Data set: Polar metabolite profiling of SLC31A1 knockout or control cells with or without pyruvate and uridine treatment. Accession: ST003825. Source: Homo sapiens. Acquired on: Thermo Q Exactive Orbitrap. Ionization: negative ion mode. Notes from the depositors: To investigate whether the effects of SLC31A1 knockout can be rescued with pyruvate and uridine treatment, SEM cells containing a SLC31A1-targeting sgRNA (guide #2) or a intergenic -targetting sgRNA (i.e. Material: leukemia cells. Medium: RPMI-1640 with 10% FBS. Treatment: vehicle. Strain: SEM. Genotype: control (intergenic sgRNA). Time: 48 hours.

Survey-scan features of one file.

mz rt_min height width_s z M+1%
257.993 4.76 1.8e7 97 - -
395.000 4.76 5.3e6 66 - -
257.937 4.76 2.6e6 19 - -
307.000 4.76 2.3e6 6 - -
167.988 4.76 1.6e6 12 - -
306.843 4.76 1.6e6 16 - -
394.912 4.78 1.2e7 35 - -
397.964 4.78 3.0e7 96 - -
231.982 4.78 2.5e7 99 - -
227.005 4.78 1.7e7 99 - -
244.974 4.78 6.6e6 102 - -
164.989 4.78 3.0e6 47 - -
156.001 4.78 1.9e6 6 - -
229.016 4.78 1.9e6 13 - -
321.985 4.80 2.8e6 48 - -
138.986 4.81 3.9e8 102 - -
152.989 4.81 2.2e8 109 - -
197.987 4.81 1.2e8 106 1 9
122.991 4.81 6.3e7 108 1 7
140.982 4.81 1.8e7 21 - -
174.984 4.81 1.7e7 97 2 20
199.010 4.81 1.7e7 100 - -
172.023 4.81 9.8e6 99 - -
203.995 4.81 7.9e6 93 - -
94.996 4.81 4.5e6 77 - -
134.007 4.81 3.7e6 72 - -
189.992 4.81 3.0e6 80 - -
257.982 4.83 2.7e9 101 1 14
229.987 4.83 2.9e8 100 - -
304.978 4.83 7.2e6 96 - -
110.991 4.83 3.4e7 18 1 8
213.992 4.83 2.4e7 105 1 15
242.982 4.83 1.9e7 94 - -
151.981 4.83 8.1e6 100 - -
228.979 4.83 7.4e6 93 - -
175.010 4.83 6.4e6 93 - -
204.979 4.83 6.3e6 84 - -
226.009 4.83 4.8e6 93 - -
205.974 4.83 2.3e6 16 - -
395.020 4.85 1.1e7 30 - -
